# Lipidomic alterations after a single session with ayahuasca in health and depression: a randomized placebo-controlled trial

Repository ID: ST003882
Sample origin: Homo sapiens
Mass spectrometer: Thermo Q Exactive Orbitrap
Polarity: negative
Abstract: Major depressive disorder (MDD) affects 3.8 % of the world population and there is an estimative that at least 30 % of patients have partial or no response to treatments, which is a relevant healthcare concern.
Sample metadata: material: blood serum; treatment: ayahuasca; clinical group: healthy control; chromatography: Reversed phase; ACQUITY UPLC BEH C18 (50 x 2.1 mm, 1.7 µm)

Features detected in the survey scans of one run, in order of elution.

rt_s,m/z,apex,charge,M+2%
602,317.1971,1.5e5,-,-
602,270.2521,1.4e5,-,-
602,487.2904,1.3e5,-,-
602,621.5823,3.2e5,1,-
602,686.5692,2.0e5,-,-
602,203.9907,1.9e5,-,-
602,490.8731,1.6e5,-,-
602,301.1293,1.1e5,-,-
603,550.5287,3.2e5,-,-
603,826.5606,2.3e5,1,-
603,584.3835,2.2e5,-,-
603,923.5814,1.9e5,-,-
603,611.3654,1.8e5,-,-
603,379.2519,1.7e5,-,-
603,459.2604,1.7e5,-,-
603,287.9114,1.5e5,-,-
603,375.2028,1.3e5,-,-
604,314.9156,2.0e5,-,-
604,268.9016,1.5e5,-,-
604,866.5901,2.2e5,-,-
604,116.9285,1.9e5,-,-
604,448.9967,1.6e5,-,-
604,157.0505,1.6e5,-,-
604,112.0015,1.5e5,-,-
605,159.9755,2.2e5,-,-
605,648.3265,2.2e5,-,-
605,364.8891,1.8e5,-,-
605,126.9049,1.6e5,-,-
605,301.9807,1.4e5,-,-
606,393.1711,1.6e5,-,-
606,403.1968,1.4e5,-,-
606,486.3099,2.5e5,-,-
606,659.5502,2.3e5,-,-
606,283.1916,2.1e5,-,-
606,252.9788,1.6e5,-,-
606,341.2332,1.3e5,-,-
606,276.9429,1.3e5,-,-
607,228.0453,3.0e5,-,-
607,690.5604,2.5e5,-,-
607,471.2817,2.4e5,-,-
607,357.1920,2.4e5,-,-
607,651.2470,2.2e5,-,-
608,561.3259,4.4e5,-,-
608,586.3310,3.9e5,-,-
608,409.4049,3.6e5,-,-
608,681.3020,3.5e5,-,-
608,381.3375,3.2e5,-,-
608,100.9336,2.5e5,-,-
608,401.2181,2.5e5,-,-
608,375.1662,2.5e5,-,-
608,469.3120,2.3e5,-,-
608,354.0139,2.2e5,-,-
608,371.1708,2.2e5,-,-
608,172.1425,1.9e5,-,-
608,713.3009,1.6e5,-,-
608,371.2078,1.6e5,-,-
608,537.6774,1.6e5,-,-
609,828.2826,4.2e5,1,-
609,767.2859,3.7e5,-,-
609,257.1396,3.3e5,-,-
609,377.0037,3.3e5,-,-
609,299.1498,2.8e5,-,-
609,531.2842,2.8e5,-,-
609,449.0982,2.8e5,-,-
609,437.2762,2.7e5,-,-
609,243.1601,2.3e5,-,-
609,662.5286,2.3e5,-,-
609,215.0100,2.2e5,-,-
609,825.3071,2.2e5,-,-
609,475.2547,2.1e5,-,-
609,563.5398,1.8e5,-,-
609,465.3518,1.7e5,-,-
609,495.4427,1.5e5,-,-
609,380.0328,4.1e5,-,-
609,473.2812,2.9e5,-,-
609,646.3302,2.8e5,-,-
609,684.5974,2.8e5,-,-
609,271.1188,2.6e5,-,-
609,144.1110,2.3e5,-,-
609,331.1399,2.3e5,-,-
609,343.1762,2.0e5,-,-
609,634.3287,2.0e5,-,-
609,363.2026,1.9e5,-,-
609,239.1288,1.9e5,-,-
609,715.2864,1.8e5,-,-
609,347.1712,1.5e5,-,-
610,203.0297,2.9e5,-,-
610,562.2889,2.3e5,-,-
610,301.0776,2.2e5,-,-
610,211.1339,2.0e5,-,-
610,617.2692,2.0e5,-,-
610,562.3280,1.7e5,-,-
610,333.1556,1.5e5,-,-
611,314.9804,3.2e5,-,-
611,301.1659,2.8e5,-,-
611,317.1605,2.7e5,-,-
611,415.1974,2.2e5,-,-
611,245.1030,1.7e5,-,-
611,572.8758,1.6e5,-,-
611,192.1395,1.4e5,-,-
612,287.0446,2.8e5,-,-
612,359.2076,2.2e5,-,-
612,521.2792,2.1e5,-,-
612,126.9871,1.9e5,-,-
612,285.2073,1.8e5,-,-
612,750.3032,1.7e5,-,-
612,300.0811,2.8e5,-,-
612,361.1871,1.9e5,-,-
612,271.1916,1.8e5,-,-
612,465.0408,1.4e5,-,-
613,665.6089,2.2e5,-,-
613,717.3379,1.8e5,-,-
613,224.9930,1.8e5,-,-
614,257.1032,2.2e5,-,-
614,118.9183,1.5e5,-,-
614,501.4166,3.5e5,-,-
615,199.0976,2.7e5,-,-
616,431.0300,2.9e5,-,-
616,328.9589,2.6e5,-,-
616,200.9451,2.4e5,-,-
617,389.0766,4.6e5,-,-
617,327.2541,2.3e5,-,-
617,328.8847,2.3e5,-,-
617,168.0197,2.1e5,-,-
617,389.1818,2.1e5,-,-
617,923.5824,2.0e5,-,-
617,209.9343,1.9e5,-,-
617,423.2602,1.7e5,-,-
617,779.5908,2.7e5,-,-
617,157.0506,2.5e5,-,-
617,725.2852,2.2e5,-,-
617,617.2695,2.1e5,-,-
617,285.2708,1.9e5,-,-
617,199.1340,1.6e5,-,-
618,141.0226,3.5e5,-,-
619,169.9288,2.8e5,-,-
619,264.1607,2.7e5,-,-
619,259.1191,2.5e5,-,-
619,283.1916,2.3e5,-,-
619,378.0585,2.1e5,-,-
619,217.0880,2.0e5,-,-
619,141.0615,1.9e5,-,-
620,465.3352,3.3e5,-,-
620,316.9245,2.3e5,-,-
620,306.0266,2.2e5,-,-
621,141.0110,3.9e5,-,-
621,116.9286,2.4e5,-,-
621,537.0169,2.3e5,-,-
621,391.3054,2.1e5,-,-
621,468.8368,2.0e5,-,-
621,483.0016,1.8e5,-,-
622,922.5794,3.5e5,-,-
622,300.9121,2.6e5,-,-
622,437.2763,2.6e5,-,-
622,202.9969,2.5e5,-,-
622,141.0223,4.6e5,-,-
622,312.8991,3.4e5,-,-
622,359.1711,2.8e5,-,-
622,314.8736,2.6e5,-,-
622,297.0079,2.1e5,-,-
622,215.0102,1.7e5,-,-
623,619.3502,2.7e5,-,-
623,201.0769,2.4e5,-,-
623,435.8607,2.2e5,-,-
624,643.3555,4.6e5,-,-
624,408.8698,4.1e5,-,-
624,313.9310,2.6e5,-,-
624,216.9179,2.6e5,-,-
624,360.0168,2.4e5,-,-
624,464.0152,2.2e5,-,-
624,805.2607,2.0e5,-,-
624,336.9519,4.1e5,-,-
624,973.7849,4.0e5,1,-
624,255.9489,3.9e5,-,-
624,298.1564,3.0e5,-,-
624,252.9788,2.7e5,-,-
624,300.2626,2.6e5,-,-
624,391.3160,2.5e5,-,-
624,183.1025,2.5e5,-,-
624,334.9383,2.4e5,-,-
624,478.9850,1.8e5,-,-
624,389.2905,1.8e5,-,-
625,661.5260,4.9e5,-,-
625,765.3409,4.6e5,-,-
625,217.0135,4.5e5,-,-
625,744.2960,4.3e5,-,-
625,491.2457,4.1e5,-,-
625,820.3147,3.2e5,-,-
625,689.3090,3.1e5,-,-
625,287.9116,2.7e5,-,-
625,734.5689,2.4e5,-,-
625,141.0533,2.3e5,-,-
625,376.8912,1.8e5,-,-
626,509.3590,4.2e5,-,-
626,547.2610,3.8e5,-,-
626,719.6557,3.2e5,-,-
626,603.3248,2.7e5,-,-
626,825.3079,2.6e5,-,-
626,416.9415,2.2e5,-,-
626,323.2210,2.2e5,-,-
626,695.6300,3.3e5,-,-
626,304.9643,2.6e5,-,-
626,759.5665,2.6e5,-,-
626,339.3265,2.6e5,-,-
626,192.1393,2.2e5,-,-
626,345.1555,2.1e5,-,-
627,284.0303,4.5e5,-,-
627,396.9828,4.1e5,-,-
627,144.1110,2.8e5,-,-
627,364.8892,2.4e5,-,-
627,275.9711,2.2e5,-,-
627,217.0885,2.2e5,-,-
628,375.8943,4.8e5,-,-
628,440.9497,2.9e5,-,-
628,572.8226,2.7e5,-,-
629,819.3122,4.2e5,-,-
629,302.9990,3.7e5,-,-
629,563.2815,3.6e5,-,-
629,350.8501,3.5e5,-,-
629,684.5971,3.2e5,-,-
629,217.1080,3.1e5,-,-
629,472.9169,3.1e5,-,-
629,592.9211,3.0e5,-,-
629,766.3425,2.9e5,-,-
629,159.9756,2.4e5,-,-
629,522.2388,2.2e5,-,-
629,711.3425,5.0e5,-,-
629,457.9988,4.3e5,-,-
629,671.5797,3.2e5,-,-
629,650.8001,2.5e5,-,-
630,603.2515,5.1e5,-,-
630,688.3105,5.1e5,-,-
630,256.9459,4.6e5,-,-
630,480.3255,4.4e5,-,-
630,271.2278,2.3e5,-,-
630,621.2610,2.3e5,-,-
631,663.6294,5.0e5,-,-
631,616.2708,4.8e5,-,-
631,621.2074,4.1e5,-,-
631,437.0254,3.6e5,-,-
631,496.8903,3.6e5,-,-
631,769.3163,3.5e5,-,-
631,306.0266,3.5e5,-,-
631,174.9924,3.3e5,-,-
631,417.3223,3.0e5,-,-
631,275.0263,2.9e5,-,-
631,112.9823,2.6e5,-,-
631,375.2027,2.3e5,-,-
631,552.3649,2.2e5,-,-
631,124.8492,2.1e5,-,-
631,445.2577,4.8e5,-,-
631,733.5659,4.0e5,-,-
631,690.5601,3.8e5,-,-
631,557.3005,3.7e5,-,-
631,254.9068,3.6e5,-,-
631,157.0505,3.6e5,-,-
631,495.3380,3.2e5,-,-
631,926.6324,3.0e5,-,-
631,537.6755,2.6e5,-,-
631,465.5733,2.3e5,-,-
632,476.9841,4.9e5,-,-
632,156.9441,4.1e5,-,-
632,365.0316,3.9e5,-,-
632,290.8835,3.8e5,-,-
632,375.2936,3.6e5,-,-
632,328.9590,3.2e5,-,-
632,300.9122,2.8e5,-,-
632,245.1031,2.8e5,-,-
632,403.1970,2.5e5,-,-
632,124.8481,2.3e5,-,-
633,490.8733,5.0e5,-,-
633,693.3388,4.2e5,-,-
633,595.2764,2.8e5,-,-
633,268.9015,2.7e5,-,-
633,644.5587,2.1e5,-,-
633,378.9847,2.0e5,-,-
634,141.0110,4.8e5,-,-
634,550.8397,4.7e5,-,-
634,330.9471,3.7e5,-,-
634,113.0608,2.8e5,-,-
634,187.0976,2.7e5,-,-
634,418.9547,2.7e5,-,-
634,269.0129,2.5e5,-,-
634,561.4523,3.7e5,-,-
634,203.9827,3.5e5,-,-
634,294.8884,3.5e5,-,-
634,203.9907,3.3e5,-,-
634,521.2787,3.1e5,-,-
634,314.8734,3.1e5,-,-
635,544.2866,5.0e5,-,-
635,551.3626,4.9e5,-,-
635,621.4739,4.6e5,-,-
635,360.9768,4.4e5,-,-
635,707.6558,4.4e5,-,-
635,315.9274,4.2e5,-,-
635,671.2958,3.4e5,-,-
635,314.9805,3.3e5,-,-
635,287.0447,2.6e5,-,-
636,412.9504,4.0e5,-,-
636,442.9798,3.7e5,-,-
636,338.9137,2.7e5,-,-
636,416.9413,2.4e5,-,-
636,194.9887,2.2e5,-,-
636,556.8568,4.1e5,-,-
636,314.9158,3.6e5,-,-
636,301.1660,3.0e5,-,-
636,209.9342,2.6e5,-,-
636,471.2809,2.5e5,-,-
636,317.1968,2.1e5,-,-
636,389.2909,2.0e5,-,-
637,213.0257,4.1e5,-,-
637,357.1920,3.1e5,-,-
637,316.9244,2.9e5,-,-
637,415.8874,2.3e5,-,-
637,224.9930,1.9e5,-,-
637,151.0401,1.8e5,-,-
638,545.4574,4.9e5,-,-
638,448.9969,4.6e5,-,-
638,209.0043,4.0e5,-,-
638,819.5950,3.7e5,-,-
638,235.9536,3.4e5,-,-
638,500.9158,2.7e5,-,-
638,217.0135,4.9e5,-,-
638,141.0218,4.7e5,-,-
638,331.1763,3.0e5,-,-
638,234.9758,2.3e5,-,-
639,750.3039,4.8e5,1,-
639,372.8863,3.8e5,-,-
639,713.3014,3.4e5,-,-
639,297.0080,3.0e5,-,-
639,572.8237,2.9e5,-,-
639,361.1870,2.6e5,-,-
639,276.9588,2.6e5,-,-
640,724.2874,4.8e5,-,-
640,608.4535,4.6e5,-,-
640,413.2208,3.0e5,-,-
640,447.3336,3.0e5,-,-
640,403.1971,3.0e5,-,-
640,228.2050,2.9e5,-,-
640,469.3113,2.5e5,-,-
641,478.9337,4.9e5,-,-
641,356.9750,4.7e5,-,-
641,769.3668,4.2e5,1,-
641,300.0809,3.4e5,-,-
641,228.0455,2.5e5,-,-
641,437.0260,2.5e5,-,-
641,445.2431,2.2e5,-,-
641,711.3038,4.8e5,1,-
641,703.6608,3.8e5,-,-
641,275.0262,3.1e5,-,-
641,185.1182,2.6e5,-,-
642,549.5253,3.8e5,-,-
642,252.9787,3.1e5,-,-
642,753.3424,2.8e5,-,-
642,483.0016,2.8e5,-,-
642,379.1555,2.3e5,-,-
643,801.3012,3.8e5,-,-
643,396.8766,3.5e5,-,-
643,761.7026,3.1e5,-,-
643,183.1026,2.2e5,-,-
643,276.9430,5.0e5,-,-
643,567.3783,4.0e5,-,-
643,762.5076,3.9e5,-,-
643,285.0263,3.2e5,-,-
643,473.2790,3.2e5,-,-
643,456.9345,2.8e5,-,-
643,314.9157,2.7e5,-,-
643,813.3361,2.7e5,-,-
643,195.9331,2.7e5,-,-
644,291.0076,4.5e5,-,-
644,196.9943,3.4e5,-,-
644,353.9292,3.4e5,-,-
644,647.6348,3.2e5,-,-
644,334.9927,3.1e5,-,-
645,351.2208,5.0e5,-,-
645,874.3037,4.9e5,-,-
645,510.9182,4.3e5,-,-
645,612.3668,4.1e5,-,-
645,428.9151,4.0e5,-,-
645,472.9169,3.9e5,-,-
645,416.9416,3.3e5,-,-
645,140.9722,2.4e5,-,-
645,194.9886,2.4e5,-,-
645,215.1289,2.0e5,-,-
646,157.0869,3.5e5,-,-
646,156.0012,3.3e5,-,-
646,338.2397,2.2e5,-,-
646,492.9621,3.9e5,-,-
646,301.0107,3.3e5,-,-
646,371.2076,2.5e5,-,-
646,537.4883,2.3e5,-,-
647,217.0138,4.9e5,-,-
647,749.7027,4.1e5,-,-
647,417.3224,3.7e5,-,-
647,440.9494,3.2e5,-,-
647,601.3086,3.1e5,-,-
647,592.9215,2.8e5,-,-
647,257.1030,2.7e5,-,-
647,301.1656,2.3e5,-,-
647,255.1239,2.2e5,-,-
